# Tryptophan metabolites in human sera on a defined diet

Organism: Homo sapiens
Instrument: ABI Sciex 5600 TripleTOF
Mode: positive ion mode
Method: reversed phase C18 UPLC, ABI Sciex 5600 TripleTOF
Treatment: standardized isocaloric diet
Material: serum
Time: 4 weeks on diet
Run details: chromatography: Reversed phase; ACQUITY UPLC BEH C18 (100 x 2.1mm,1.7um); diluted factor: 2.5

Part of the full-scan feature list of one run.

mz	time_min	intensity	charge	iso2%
131.940	4.07	5.3e1	-	-
111.969	4.07	4.8e1	-	-
111.129	4.07	4.8e1	-	-
81.943	4.07	4.1e1	-	-
105.079	4.10	8.2e1	-	-
81.075	4.10	7.4e1	-	-
129.983	4.10	4.0e1	-	-
313.176	4.14	2.9e2	-	-
258.126	4.14	2.4e2	-	-
124.051	4.14	1.9e2	-	-
210.946	4.14	1.9e2	-	-
137.077	4.14	1.8e2	-	-
171.163	4.14	1.7e2	-	-
98.067	4.14	1.5e2	-	-
127.086	4.14	1.1e2	-	-
271.293	4.14	1.1e2	-	-
155.086	4.14	1.0e2	-	-
147.963	4.14	1.0e2	-	-
161.111	4.14	6.2e1	-	-
87.051	4.14	6.1e1	-	-
153.105	4.30	1.6e2	-	-
185.106	4.30	8.3e1	-	-
173.096	4.33	3.6e2	-	-
335.164	4.33	3.6e2	-	-
236.965	4.33	3.1e2	-	-
159.978	4.33	3.1e2	-	-
275.919	4.33	2.9e2	-	-
219.197	4.33	2.7e2	-	-
169.109	4.33	2.4e2	-	-
196.117	4.33	2.3e2	-	-
156.115	4.33	2.2e2	-	-
234.007	4.33	2.1e2	-	-
225.281	4.33	1.9e2	-	-
132.077	4.33	1.9e2	-	-
217.881	4.33	1.8e2	-	-
185.113	4.33	1.8e2	-	-
107.959	4.33	1.6e2	-	-
128.078	4.33	1.5e2	-	-
239.262	4.33	1.5e2	-	-
141.106	4.33	1.4e2	-	-
231.202	4.33	1.4e2	-	-
235.194	4.33	1.4e2	-	-
172.114	4.33	1.3e2	-	-
135.092	4.33	1.3e2	-	-
102.100	4.33	1.3e2	-	-
139.977	4.33	1.3e2	-	-
241.913	4.33	1.3e2	-	-
157.098	4.33	1.3e2	-	-
111.974	4.33	1.1e2	-	-
371.365	4.33	1.1e2	-	-
152.084	4.33	1.0e2	-	-
158.096	4.33	9.7e1	-	-
174.096	4.33	9.7e1	-	-
115.950	4.33	9.1e1	-	-
188.957	4.33	9.1e1	-	-
213.944	4.33	8.7e1	-	-
187.942	4.33	8.6e1	-	-
86.067	4.33	8.2e1	-	-
179.124	4.33	7.9e1	-	-
218.950	4.33	7.6e1	-	-
282.310	4.33	7.4e1	-	-
143.947	4.33	6.6e1	-	-
155.121	4.33	6.4e1	-	-
165.108	4.33	5.2e1	-	-
131.961	4.33	5.1e1	-	-
230.165	4.33	5.0e1	-	-
177.070	4.33	4.7e1	-	-
148.054	4.33	4.5e1	-	-
162.069	4.33	4.2e1	-	-
56.015	4.33	4.1e1	-	-
139.087	4.37	1.0e2	-	-
84.003	4.37	9.8e1	-	-
155.097	4.37	8.6e1	-	-
172.010	4.37	7.2e1	-	-
168.083	4.37	7.0e1	-	-
196.934	4.37	6.6e1	-	-
91.511	4.37	5.3e1	-	-
165.080	4.37	5.2e1	-	-
111.091	4.37	5.1e1	-	-
150.040	4.37	5.0e1	-	-
223.085	4.37	4.5e1	-	-
75.951	4.37	4.0e1	-	-
70.069	4.37	3.7e1	-	-
185.943	4.37	2.8e1	-	-
358.240	4.41	2.6e2	-	-
221.175	4.41	2.0e2	-	-
182.980	4.41	1.7e2	-	-
225.983	4.41	1.7e2	-	-
341.136	4.41	1.2e2	-	-
301.176	4.41	8.2e1	-	-
180.121	4.41	8.2e1	-	-
128.082	4.41	7.7e1	-	-
166.104	4.41	6.2e1	-	-
185.004	4.41	6.0e1	-	-
167.088	4.41	5.7e1	-	-
121.075	4.41	5.7e1	-	-
123.127	4.41	4.5e1	-	-
164.158	4.41	3.5e1	-	-
193.104	4.45	5.3e1	-	-
200.112	4.45	4.8e1	-	-
107.058	4.45	4.5e1	-	-
125.071	4.45	3.8e1	-	-
138.000	4.45	3.6e1	-	-
88.082	4.45	3.5e1	-	-
142.979	4.49	2.9e2	-	-
125.997	4.49	1.6e2	-	-
207.970	4.49	1.5e2	-	-
163.125	4.49	1.5e2	-	-
150.090	4.49	1.4e2	-	-
327.113	4.49	1.1e2	-	-
121.111	4.49	9.8e1	-	-
130.021	4.49	7.2e1	-	-
167.125	4.49	6.6e1	-	-
160.149	4.53	1.2e2	-	-
96.052	4.53	8.8e1	-	-
133.040	4.53	6.6e1	-	-
136.125	4.56	9.3e1	-	-
160.113	4.56	9.2e1	-	-
131.940	4.56	6.6e1	-	-
136.936	4.56	6.2e1	-	-
134.082	4.56	6.2e1	-	-
60.085	4.56	4.7e1	-	-
137.109	4.60	8.5e1	-	-
75.050	4.60	6.0e1	-	-
129.983	4.60	4.1e1	-	-
383.336	4.64	2.9e2	1	-
140.082	4.64	2.8e2	-	-
145.062	4.64	2.7e2	-	-
151.937	4.64	2.4e2	-	-
367.343	4.64	2.4e2	-	-
147.126	4.64	2.2e2	-	-
155.095	4.64	2.2e2	-	-
175.994	4.64	2.1e2	-	-
131.978	4.64	2.0e2	-	-
138.068	4.64	1.9e2	-	-
130.097	4.64	1.8e2	-	-
303.916	4.64	1.8e2	-	-
163.955	4.64	1.8e2	-	-
175.132	4.64	1.8e2	-	-
112.085	4.64	1.7e2	-	-
243.910	4.64	1.6e2	-	-
113.044	4.64	1.6e2	-	-
172.076	4.64	1.5e2	-	-
258.914	4.64	1.5e2	-	-
221.140	4.64	1.5e2	-	-
132.014	4.64	1.4e2	-	-
234.115	4.64	1.3e2	-	-
200.096	4.64	1.3e2	-	-
90.954	4.64	1.3e2	-	-
109.084	4.64	1.3e2	-	-
142.097	4.64	1.2e2	-	-
371.353	4.64	1.1e2	-	-
103.047	4.64	1.0e2	-	-
132.974	4.64	9.9e1	-	-
174.130	4.64	9.7e1	-	-
97.108	4.64	9.7e1	-	-
141.081	4.64	9.4e1	-	-
148.947	4.64	9.0e1	-	-
177.072	4.64	8.2e1	-	-
84.087	4.64	7.9e1	-	-
83.055	4.64	7.8e1	-	-
104.017	4.64	7.5e1	-	-
201.027	4.64	6.9e1	-	-
146.947	4.64	6.7e1	-	-
174.094	4.64	6.5e1	-	-
109.038	4.64	6.4e1	-	-
135.939	4.64	5.7e1	-	-
55.011	4.68	2.5e2	-	-
213.947	4.68	4.3e1	-	-
194.136	4.72	3.6e2	-	-
156.981	4.72	3.4e2	-	-
100.965	4.72	3.4e2	-	-
143.047	4.72	3.3e2	-	-
150.142	4.72	3.0e2	-	-
91.061	4.72	2.8e2	-	-
153.105	4.72	2.4e2	-	-
158.019	4.72	2.3e2	-	-
279.126	4.72	2.3e2	-	-
111.053	4.72	2.2e2	-	-
203.074	4.72	2.2e2	-	-
87.951	4.72	2.0e2	-	-
140.001	4.72	2.0e2	-	-
133.940	4.72	1.9e2	-	-
381.322	4.72	1.8e2	-	-
170.135	4.72	1.6e2	-	-
158.098	4.72	1.5e2	-	-
137.072	4.72	1.4e2	-	-
195.140	4.72	1.3e2	-	-
84.951	4.72	1.3e2	-	-
184.904	4.72	1.2e2	-	-
115.096	4.72	9.8e1	-	-
111.124	4.72	9.6e1	-	-
181.950	4.72	8.2e1	-	-
162.014	4.72	7.7e1	-	-
148.108	4.72	7.4e1	-	-
145.147	4.72	7.3e1	-	-
83.946	4.72	5.6e1	-	-
55.937	4.76	2.8e2	-	-
124.097	4.76	1.6e2	-	-
82.020	4.76	5.9e1	-	-
85.035	4.76	5.7e1	-	-
110.018	4.79	3.0e2	-	-
182.096	4.79	2.6e2	-	-
125.975	4.79	2.1e2	-	-
221.173	4.79	2.1e2	-	-
139.051	4.79	1.7e2	-	-
116.117	4.79	1.5e2	-	-
99.053	4.79	1.2e2	-	-
147.058	4.79	1.2e2	-	-
125.117	4.83	2.5e2	-	-
69.998	4.83	1.3e2	-	-
131.129	4.83	4.5e1	-	-
100.940	4.87	6.9e1	-	-
169.104	4.99	2.9e2	-	-
303.918	4.99	1.1e2	-	-
178.140	4.99	1.0e2	-	-
154.102	4.99	9.3e1	-	-
277.250	4.99	8.7e1	-	-
239.264	4.99	7.4e1	-	-
171.165	4.99	5.8e1	-	-
130.019	4.99	5.0e1	-	-
171.116	5.02	2.8e2	-	-
234.007	5.02	1.6e2	-	-
55.014	5.02	9.9e1	-	-
116.984	5.02	8.2e1	-	-
223.932	5.02	8.0e1	-	-
174.098	5.02	7.9e1	-	-
184.903	5.02	7.1e1	-	-
168.083	5.02	5.9e1	-	-
245.882	5.02	4.7e1	-	-
134.082	5.02	3.9e1	-	-
127.086	5.10	9.0e1	-	-
185.108	5.10	8.1e1	-	-
101.068	5.10	7.2e1	-	-
181.116	5.10	7.1e1	-	-
143.094	5.10	5.4e1	-	-
93.078	5.10	4.5e1	-	-
121.075	5.10	3.5e1	-	-
215.147	5.18	3.2e2	-	-
100.119	5.18	3.0e1	-	-
279.123	5.22	3.0e2	-	-
140.105	5.22	2.9e2	-	-
117.968	5.22	2.4e2	-	-
236.193	5.22	2.2e2	-	-
371.146	5.22	2.1e2	-	-
223.088	5.22	2.0e2	-	-
239.112	5.22	1.7e2	-	-
156.119	5.22	1.7e2	-	-
118.950	5.22	1.6e2	-	-
128.981	5.22	1.5e2	-	-
109.109	5.22	1.5e2	-	-
125.106	5.22	1.4e2	-	-
84.051	5.22	1.4e2	-	-
182.980	5.22	1.3e2	-	-
137.072	5.22	1.3e2	-	-
172.009	5.22	1.3e2	-	-
131.963	5.22	1.3e2	-	-
393.343	5.22	1.2e2	-	-
137.108	5.22	1.1e2	-	-
85.947	5.22	1.1e2	-	-
144.078	5.22	1.1e2	-	-
267.148	5.22	9.9e1	-	-
245.919	5.22	9.5e1	-	-
148.949	5.22	8.9e1	-	-
157.097	5.22	7.6e1	-	-
221.177	5.22	7.2e1	-	-
116.937	5.22	3.9e1	-	-
100.049	5.22	3.6e1	-	-
85.001	5.25	4.5e1	-	-
56.968	5.29	1.8e2	-	-
258.914	5.37	5.4e1	-	-
123.127	5.37	5.4e1	-	-
150.042	5.37	3.8e1	-	-
114.101	5.41	3.7e2	-	-
123.091	5.41	3.6e2	-	-
258.048	5.41	2.1e2	-	-
95.093	5.41	1.9e2	-	-
141.105	5.41	1.8e2	-	-
142.100	5.41	1.3e2	-	-
81.075	5.41	1.0e2	-	-
213.135	5.41	9.6e1	-	-
160.112	5.41	6.4e1	-	-
85.034	5.41	4.7e1	-	-
169.103	5.45	3.5e2	-	-
289.196	5.45	2.6e2	-	-
279.191	5.45	1.7e2	-	-
132.114	5.45	1.7e2	-	-
172.112	5.45	1.1e2	-	-
86.103	5.45	1.1e2	-	-
193.937	5.45	1.1e2	-	-
161.111	5.45	1.0e2	-	-
295.149	5.45	8.3e1	-	-
179.125	5.45	7.5e1	-	-
200.150	5.45	6.9e1	-	-
148.989	5.45	3.9e1	-	-
105.964	5.45	3.3e1	-	-
84.003	5.48	1.3e2	-	-
172.009	5.48	5.8e1	-	-
197.142	5.48	5.4e1	-	-
56.015	5.48	4.2e1	-	-
140.000	5.52	1.2e2	-	-
133.941	5.52	8.8e1	-	-
114.065	5.52	6.3e1	-	-
129.962	5.52	4.8e1	-	-
151.090	5.56	1.6e2	-	-
218.953	5.56	6.1e1	-	-
225.935	5.56	5.1e1	-	-
95.057	5.56	4.8e1	-	-
335.165	5.60	3.7e2	1	-
125.107	5.60	3.6e2	-	-
241.278	5.60	3.0e2	-	-
117.969	5.60	2.9e2	-	-
140.081	5.60	2.4e2	-	-
234.119	5.60	2.4e2	-	-
107.095	5.60	2.4e2	-	-
371.147	5.60	2.3e2	-	-
235.195	5.60	2.3e2	-	-
193.142	5.60	2.2e2	-	-
151.126	5.60	1.7e2	-	-
110.970	5.60	1.7e2	-	-
262.889	5.60	1.7e2	-	-
159.977	5.60	1.5e2	-	-
97.110	5.60	1.4e2	-	-
175.132	5.60	1.4e2	-	-
215.996	5.60	1.4e2	-	-
198.134	5.60	1.4e2	-	-
93.077	5.60	1.4e2	-	-
90.953	5.60	1.3e2	-	-
221.177	5.60	1.3e2	-	-
367.345	5.60	1.3e2	-	-
383.339	5.60	1.2e2	-	-
138.993	5.60	1.2e2	-	-
102.962	5.60	1.1e2	-	-
143.948	5.60	1.0e2	-	-
101.949	5.60	1.0e2	-	-
156.115	5.60	1.0e2	-	-
137.074	5.60	1.0e2	-	-
153.069	5.60	1.0e2	-	-
393.342	5.60	9.7e1	-	-
133.042	5.60	9.4e1	-	-
131.942	5.60	9.4e1	-	-
185.109	5.60	8.9e1	-	-
154.982	5.60	8.1e1	-	-
212.904	5.60	7.9e1	-	-
231.204	5.60	7.8e1	-	-
111.973	5.60	7.3e1	-	-
221.139	5.60	6.5e1	-	-
381.321	5.60	6.4e1	-	-
255.261	5.60	5.2e1	-	-
137.145	5.60	4.1e1	-	-
149.074	5.64	1.3e2	-	-
165.080	5.64	6.7e1	-	-
146.947	5.68	7.9e1	-	-
178.142	5.68	7.3e1	-	-
358.245	5.71	5.3e1	-	-
135.938	5.71	5.0e1	-	-
139.052	5.71	4.5e1	-	-
125.070	5.71	4.4e1	-	-
171.119	5.75	2.7e2	-	-
207.122	5.75	2.0e2	-	-
225.282	5.75	1.8e2	-	-
245.916	5.75	1.7e2	-	-
237.194	5.75	1.7e2	-	-
170.097	5.75	1.5e2	-	-
358.240	5.75	1.4e2	-	-
135.958	5.75	1.4e2	-	-
200.096	5.75	1.2e2	-	-
174.129	5.75	1.2e2	-	-
269.168	5.75	1.1e2	-	-
94.072	5.75	1.0e2	-	-
207.158	5.75	8.5e1	-	-
218.129	5.75	8.0e1	-	-
156.057	5.75	5.6e1	-	-
187.976	5.75	5.4e1	-	-
223.930	5.79	1.4e2	-	-
128.119	5.79	5.3e1	-	-
88.082	5.79	3.8e1	-	-
218.950	5.79	3.8e1	-	-
97.072	5.79	3.6e1	-	-
341.133	5.83	2.3e2	-	-
153.105	5.83	1.8e2	-	-
113.118	5.83	1.5e2	-	-
184.905	5.83	1.5e2	-	-
145.968	5.83	1.2e2	-	-
137.108	5.83	1.2e2	-	-
249.213	5.83	1.2e2	-	-
172.115	5.83	1.1e2	-	-
273.198	5.83	1.0e2	-	-
167.124	5.83	9.5e1	-	-
133.941	5.83	9.5e1	-	-
140.000	5.83	9.2e1	-	-
115.097	5.83	8.8e1	-	-
87.051	5.83	8.5e1	-	-
303.918	5.83	7.1e1	-	-
101.067	5.83	6.2e1	-	-
123.127	5.83	5.5e1	-	-
199.115	5.83	5.2e1	-	-
185.942	5.83	5.1e1	-	-
84.003	5.87	1.3e2	-	-
197.103	5.87	1.2e2	-	-
